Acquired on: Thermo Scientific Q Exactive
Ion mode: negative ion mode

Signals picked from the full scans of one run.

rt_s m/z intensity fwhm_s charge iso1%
932 237.950 3.2e4 4 - -
933 96.976 1.9e5 11 - -
933 133.051 8.0e4 27 - -
933 205.035 6.4e4 7 - -
933 115.004 5.2e4 27 - -
933 313.931 4.8e4 5 - -
933 194.030 3.2e5 3 - -
933 99.926 1.9e5 7 - -
933 117.929 1.6e5 7 - -
933 143.916 9.7e4 7 - -
933 114.934 6.5e4 9 - -
933 179.056 6.2e4 18 - -
933 189.040 4.3e4 25 - -
933 276.895 3.7e4 26 - -
933 219.051 3.3e4 14 - -
933 171.911 3.2e4 4 - -
934 117.056 3.7e5 2 - -
934 116.035 3.5e5 2 - -
934 134.895 3.0e5 5 - -
934 120.035 2.8e5 2 1 15
934 124.052 2.8e5 2 - -
934 293.176 2.5e5 2 - -
934 130.051 2.1e5 2 - -
934 92.034 2.1e5 2 - -
934 158.939 2.0e5 12 - -
934 118.051 1.8e5 2 - -
934 144.067 1.5e5 2 - -
934 145.087 1.4e5 2 - -
934 269.212 1.4e5 2 - -
934 158.082 1.4e5 3 - -
934 297.243 1.1e5 2 - -
934 100.004 1.1e5 2 - -
934 156.997 1.1e5 4 - -
934 159.103 1.0e5 2 - -
934 271.228 1.0e5 4 - -
934 164.072 1.0e5 5 - -
934 136.892 9.6e4 5 - -
934 88.004 9.2e4 2 - -
934 72.993 8.8e4 2 - -
934 352.213 8.2e4 4 - -
934 122.025 8.2e4 10 - -
934 124.040 8.1e4 2 - -
934 150.056 8.1e4 3 - -
934 94.972 7.8e4 2 - -
934 110.025 7.6e4 2 - -
934 173.009 6.5e4 36 - -
934 196.073 6.3e4 2 - -
934 105.017 6.2e4 4 - -
934 199.134 6.2e4 15 - -
934 187.134 6.2e4 2 - -
934 130.059 6.0e4 12 - -
934 141.030 5.9e4 4 - -
934 219.087 5.8e4 24 - -
934 110.036 5.7e4 4 - -
934 114.020 5.7e4 5 - -
934 165.067 5.3e4 4 - -
934 215.051 4.8e4 2 - -
934 140.977 4.0e4 14 - -
934 135.895 3.8e4 4 - -
934 215.165 3.8e4 4 - -
934 257.139 3.7e4 5 - -
934 216.928 3.0e5 10 - -
934 314.905 1.6e5 6 - -
934 198.918 9.0e4 10 - -
934 298.931 5.9e4 20 - -
934 175.025 3.5e4 21 - -
934 198.893 3.5e4 4 - -
935 274.872 2.0e5 4 - -
935 197.895 1.3e5 4 - -
935 292.923 1.1e5 5 - -
935 163.025 1.0e5 9 - -
935 336.887 9.4e4 7 - -
935 178.884 6.7e4 4 - -
935 412.882 6.2e4 5 - -
935 174.937 5.4e4 8 - -
935 158.925 4.2e4 11 - -
935 334.880 4.2e4 5 - -
935 275.872 3.5e4 4 - -
935 434.864 3.5e4 6 - -
936 159.965 1.7e5 19 - -
936 236.903 1.1e5 7 - -
936 314.880 1.1e5 6 - -
936 116.983 6.6e4 12 - -
936 112.012 4.5e4 8 - -
936 356.861 4.1e4 7 - -
936 165.041 3.4e4 35 - -
936 242.080 5.7e4 5 - -
936 272.924 3.3e4 5 - -
937 96.939 2.2e5 8 - -
937 80.963 4.8e4 13 - -
937 168.043 3.8e4 8 - -
940 358.887 3.7e4 23 - -
941 141.071 1.1e5 25 - -
941 124.052 2.4e5 3 - -
941 293.176 2.1e5 3 - -
941 213.150 1.5e5 3 - -
941 269.212 1.4e5 3 - -
941 224.165 1.3e5 3 - -
941 297.243 9.7e4 3 - -
941 158.082 9.4e4 3 - -
941 271.228 9.2e4 3 - -
941 159.103 8.1e4 3 - -
941 173.118 6.9e4 3 - -
941 255.196 6.8e4 3 - -
941 172.098 5.5e4 4 - -
941 201.149 5.3e4 3 - -
941 352.213 5.2e4 3 - -
941 114.020 5.2e4 4 - -
941 221.155 4.7e4 4 - -
941 257.139 4.3e4 3 - -
941 155.108 4.0e4 3 - -
941 215.051 3.8e4 3 - -
941 153.092 3.6e4 4 - -
942 78.937 3.9e4 9 - -
942 115.921 3.5e4 93 - -
944 280.910 5.3e4 32 - -
944 260.910 4.1e4 90 - -
945 156.998 2.1e5 12 - -
945 356.898 3.8e4 109 - -
946 175.946 8.5e4 130 - -
947 96.939 1.1e5 13 - -
947 190.936 3.7e4 12 - -
947 194.819 3.4e4 7 - -
947 98.025 3.0e5 2 - -
947 124.052 1.8e5 4 - -
947 116.035 1.7e5 2 - -
947 269.212 1.2e5 4 - -
947 118.051 1.2e5 3 - -
947 92.034 1.2e5 2 - -
947 102.056 1.1e5 35 - -
947 130.051 1.0e5 2 - -
947 297.243 1.0e5 4 - -
947 299.201 8.7e4 4 - -
947 144.067 7.9e4 4 - -
947 100.004 7.4e4 4 - -
947 271.228 7.4e4 4 - -
947 158.082 6.2e4 3 - -
947 114.020 5.9e4 7 - -
947 172.098 4.8e4 10 - -
947 127.015 4.6e4 4 - -
947 104.035 4.5e4 3 - -
947 197.012 3.8e4 4 - -
947 199.947 3.8e4 55 - -
949 224.165 7.7e4 4 - -
949 301.217 5.2e4 10 - -
949 278.921 7.3e4 105 - -
949 346.260 6.1e4 11 - -
950 194.993 3.7e4 26 - -
951 176.944 6.0e4 102 - -
952 94.951 5.1e4 20 - -
952 198.983 4.6e4 99 - -
953 200.943 1.2e5 135 - -
953 130.061 2.5e5 6 - -
953 123.056 2.4e5 2 - -
953 94.030 2.2e5 2 - -
953 135.045 1.7e5 21 - -
953 137.072 8.9e4 3 - -
953 99.047 8.8e4 5 - -
953 132.057 7.1e4 5 - -
953 111.056 6.5e4 5 - -
953 97.041 6.0e4 8 - -
953 165.078 5.7e4 11 - -
953 163.076 5.3e4 2 - -
953 391.021 5.1e4 2 - -
953 138.067 4.5e4 7 - -
953 150.067 3.7e4 5 - -
953 221.155 3.4e4 7 - -
953 152.083 3.2e4 6 - -
953 105.046 3.2e4 6 - -
955 120.035 3.5e5 2 1 9
955 124.052 1.3e5 5 - -
955 269.212 9.7e4 5 - -
955 111.020 3.4e5 3 - -
955 116.035 9.4e4 4 - -
955 135.051 9.0e4 6 - -
955 92.034 6.7e4 2 - -
955 77.015 4.0e4 9 - -
955 116.973 3.8e4 15 - -
956 135.045 1.0e5 4 - -
958 236.988 4.0e4 89 - -
959 293.997 1.2e5 73 - -
961 288.950 6.8e4 124 - -
963 141.071 9.9e4 4 - -
963 97.000 9.4e4 7 - -
963 155.064 8.1e4 9 - -
964 95.010 6.8e4 6 - -
966 372.971 7.2e4 82 - -
967 109.041 2.8e5 5 - -
967 130.061 2.6e5 3 - -
967 94.030 2.6e5 2 - -
967 123.056 2.4e5 2 - -
967 135.045 1.7e5 9 - -
967 108.046 1.1e5 2 - -
967 99.047 1.0e5 2 - -
967 132.057 1.0e5 3 - -
967 137.072 9.6e4 5 - -
967 125.036 9.4e4 4 - -
967 151.051 7.8e4 4 - -
967 346.260 7.4e4 4 - -
967 138.067 7.3e4 3 - -
